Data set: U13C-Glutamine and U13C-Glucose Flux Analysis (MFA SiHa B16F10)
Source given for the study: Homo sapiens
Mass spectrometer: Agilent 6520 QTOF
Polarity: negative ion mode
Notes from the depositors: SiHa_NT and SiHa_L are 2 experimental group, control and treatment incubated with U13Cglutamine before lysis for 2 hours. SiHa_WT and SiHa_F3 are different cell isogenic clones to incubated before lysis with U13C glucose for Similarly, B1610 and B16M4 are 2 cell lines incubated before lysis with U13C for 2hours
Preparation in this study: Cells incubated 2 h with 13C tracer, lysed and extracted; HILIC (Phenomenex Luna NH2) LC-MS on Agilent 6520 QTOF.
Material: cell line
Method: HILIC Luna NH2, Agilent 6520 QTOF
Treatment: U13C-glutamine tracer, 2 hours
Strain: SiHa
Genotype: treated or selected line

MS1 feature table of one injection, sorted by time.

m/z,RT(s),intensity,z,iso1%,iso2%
306.076,1879,1.7e3,-,-,-
264.007,1879,1.6e3,-,-,-
291.099,1879,1.3e3,-,-,-
294.889,1881,1.5e3,-,-,-
463.323,1881,1.0e3,-,-,-
465.155,1882,1.5e3,1,46,-
311.903,1883,1.1e3,-,-,-
820.590,1884,1.3e3,-,-,-
494.946,1884,1.0e3,-,-,-
277.122,1884,9.7e2,-,-,-
210.927,1886,3.2e3,-,-,-
880.021,1887,1.5e3,-,-,-
409.242,1887,1.1e3,-,-,-
195.033,1888,1.4e3,-,-,-
727.549,1889,1.0e3,-,-,-
249.030,1890,2.1e3,-,-,-
318.149,1891,1.3e3,-,-,-
290.060,1892,1.0e3,-,-,-
253.020,1895,2.2e3,-,-,-
442.135,1895,1.2e3,-,-,-
726.583,1896,1.4e3,-,-,-
457.830,1897,1.4e3,-,-,-
578.815,1897,1.2e3,-,-,-
875.642,1897,1.2e3,-,-,-
212.078,1897,1.0e3,-,-,-
210.927,1898,3.4e3,-,-,-
265.006,1898,1.0e3,-,-,-
339.900,1898,9.9e2,-,-,-
849.610,1899,3.1e3,1,43,-
259.921,1899,1.2e3,-,-,-
289.059,1900,2.8e3,-,-,-
202.054,1900,1.2e3,-,-,-
171.138,1900,1.0e3,-,-,-
500.839,1901,1.6e3,-,-,-
727.544,1901,1.1e3,-,-,-
845.653,1901,1.0e3,-,-,-
132.935,1904,9.8e2,-,-,-
263.100,1905,9.9e2,-,-,-
409.241,1907,1.2e3,-,-,-
882.591,1910,1.1e3,-,-,-
599.232,1911,1.4e3,-,-,-
297.029,1911,9.7e2,-,-,-
249.032,1912,1.9e3,-,-,-
290.060,1913,9.9e2,-,-,-
214.913,1914,1.2e3,-,-,-
209.066,1915,1.0e3,-,-,-
176.930,1915,9.7e2,-,-,-
729.560,1916,1.3e3,1,48,-
150.936,1916,1.0e3,-,-,-
494.948,1919,9.9e2,-,-,-
465.144,1920,1.2e3,-,-,-
209.068,1920,1.2e3,-,-,-
261.057,1920,9.8e2,-,-,-
202.053,1921,1.0e3,-,-,-
196.906,1921,9.7e2,-,-,-
334.141,1922,1.1e3,-,-,-
138.936,1923,1.1e3,-,-,-
263.104,1923,1.0e3,-,-,-
235.181,1924,1.5e3,-,-,-
192.903,1924,1.3e3,-,-,-
194.933,1925,2.4e3,-,-,-
312.989,1925,1.2e3,-,-,-
312.984,1926,1.3e3,-,-,-
168.963,1926,1.2e3,-,-,-
443.131,1928,1.5e3,1,42,-
327.028,1929,1.0e3,-,-,-
728.557,1930,2.8e3,1,47,-
176.928,1930,1.1e3,-,-,-
261.053,1932,1.1e3,-,-,-
193.054,1933,2.7e3,1,12,-
249.028,1933,2.1e3,-,-,-
318.149,1933,1.2e3,-,-,-
406.159,1934,1.8e3,-,-,-
465.150,1934,1.4e3,-,-,-
457.828,1935,1.1e3,-,-,-
211.077,1936,2.2e3,-,-,-
157.122,1936,1.5e3,-,-,-
177.041,1937,2.1e3,-,-,-
332.269,1939,1.3e3,-,-,-
729.565,1940,1.2e3,-,-,-
500.838,1941,1.0e3,-,-,-
465.158,1942,1.4e3,-,-,-
820.581,1943,1.2e3,-,-,-
264.009,1943,1.2e3,-,-,-
195.034,1944,1.2e3,-,-,-
141.016,1945,1.2e3,-,-,-
792.545,1946,1.1e3,-,-,-
156.946,1951,2.6e3,-,-,-
235.182,1951,1.1e3,-,-,-
214.914,1952,1.1e3,-,-,-
249.030,1953,1.8e3,-,-,-
120.037,1954,1.6e3,-,-,-
380.905,1954,1.5e3,-,-,-
578.817,1954,1.0e3,-,-,-
600.239,1954,1.0e3,-,-,-
997.014,1959,1.8e3,1,20,-
291.100,1960,1.2e3,-,-,-
272.102,1960,9.9e2,-,-,-
233.046,1962,1.9e3,-,-,-
192.069,1963,1.4e3,-,-,-
318.890,1963,1.3e3,-,-,-
297.028,1963,9.7e2,-,-,-
257.924,1964,1.5e3,-,-,-
194.936,1966,2.5e3,-,-,-
465.145,1967,1.5e3,-,-,-
211.075,1968,1.7e3,-,-,-
286.102,1971,1.0e3,-,-,-
778.574,1974,1.6e3,-,-,-
370.868,1974,1.3e3,-,-,-
259.923,1974,1.1e3,-,-,-
194.932,1975,1.9e3,-,-,-
389.308,1976,1.3e3,-,-,-
439.875,1976,1.1e3,-,-,-
534.808,1978,1.3e3,-,-,-
254.906,1978,1.0e3,-,-,-
176.927,1980,9.7e2,-,-,-
249.030,1981,1.9e3,-,-,-
214.913,1981,1.1e3,-,-,-
476.840,1983,1.6e3,-,-,-
473.845,1983,1.4e3,-,-,-
285.049,1984,2.0e3,-,-,-
409.240,1984,1.1e3,-,-,-
442.135,1984,1.1e3,-,-,-
291.096,1985,9.6e2,-,-,-
275.106,1987,2.2e3,-,-,-
465.155,1987,1.5e3,-,-,-
682.589,1987,1.1e3,-,-,-
810.682,1988,1.1e3,-,-,-
249.033,1990,1.9e3,-,-,-
257.924,1991,1.2e3,-,-,-
766.537,1991,1.0e3,-,-,-
270.882,1992,1.5e3,-,-,-
195.035,1994,1.2e3,-,-,-
196.993,1994,1.1e3,-,-,-
330.992,1997,1.1e3,-,-,-
261.055,1997,1.1e3,-,-,-
849.611,2001,1.1e3,-,-,-
194.934,2002,2.2e3,-,-,-
810.680,2003,1.2e3,-,-,-
312.984,2004,1.2e3,-,-,-
176.930,2004,1.1e3,-,-,-
361.186,2006,9.6e2,-,-,-
261.058,2008,1.1e3,-,-,-
291.098,2009,1.1e3,-,-,-
406.162,2012,1.3e3,-,-,-
334.147,2012,1.0e3,-,-,-
259.920,2014,1.2e3,-,-,-
141.016,2017,1.2e3,-,-,-
275.107,2018,1.8e3,-,-,-
290.058,2018,1.0e3,-,-,-
872.652,2020,1.3e3,-,-,-
233.047,2021,1.7e3,-,-,-
235.181,2021,1.3e3,-,-,-
266.148,2021,1.2e3,-,-,-
367.246,2029,1.3e3,-,-,-
983.004,2030,1.7e3,-,-,-
291.101,2032,1.1e3,-,-,-
358.880,2032,1.0e3,-,-,-
259.923,2035,1.4e3,-,-,-
264.011,2035,9.7e2,-,-,-
294.889,2036,1.2e3,-,-,-
327.028,2036,1.0e3,-,-,-
249.031,2037,2.2e3,-,-,-
209.068,2037,1.2e3,-,-,-
261.059,2037,1.1e3,-,-,-
194.934,2038,2.3e3,-,-,-
465.152,2038,1.3e3,-,-,-
259.919,2038,1.1e3,-,-,-
254.903,2038,1.0e3,-,-,-
297.030,2039,9.8e2,-,-,-
389.305,2040,1.2e3,-,-,-
848.618,2041,1.1e3,-,-,-
176.981,2041,9.6e2,-,-,-
409.243,2042,1.0e3,-,-,-
288.910,2045,1.6e3,-,-,-
291.100,2046,1.2e3,-,-,-
409.237,2048,9.8e2,-,-,-
297.026,2049,1.1e3,-,-,-
214.914,2050,1.2e3,-,-,-
272.101,2051,1.1e3,-,-,-
318.149,2051,1.1e3,-,-,-
982.991,2052,1.6e3,-,-,-
266.149,2052,1.0e3,-,-,-
345.084,2052,9.7e2,-,-,-
234.921,2053,1.3e3,-,-,-
249.027,2054,1.9e3,-,-,-
259.921,2055,1.3e3,-,-,-
210.927,2056,3.3e3,-,-,-
275.104,2057,1.9e3,-,-,-
414.877,2057,1.4e3,-,-,-
473.845,2057,1.0e3,-,-,-
257.924,2059,1.5e3,-,-,-
261.058,2060,1.2e3,-,-,-
439.878,2060,9.8e2,-,-,-
465.160,2061,1.5e3,-,-,-
367.245,2061,1.2e3,-,-,-
233.045,2063,1.7e3,-,-,-
120.039,2066,1.5e3,-,-,-
810.677,2068,9.8e2,-,-,-
297.025,2071,1.1e3,-,-,-
330.918,2073,1.0e3,-,-,-
234.921,2074,1.3e3,-,-,-
211.074,2076,1.8e3,-,-,-
441.872,2077,9.6e2,-,-,-
257.926,2078,1.4e3,-,-,-
272.103,2083,1.1e3,-,-,-
259.921,2085,1.2e3,-,-,-
406.164,2086,1.2e3,-,-,-
120.035,2087,1.3e3,-,-,-
330.915,2088,1.1e3,-,-,-
261.055,2091,1.1e3,-,-,-
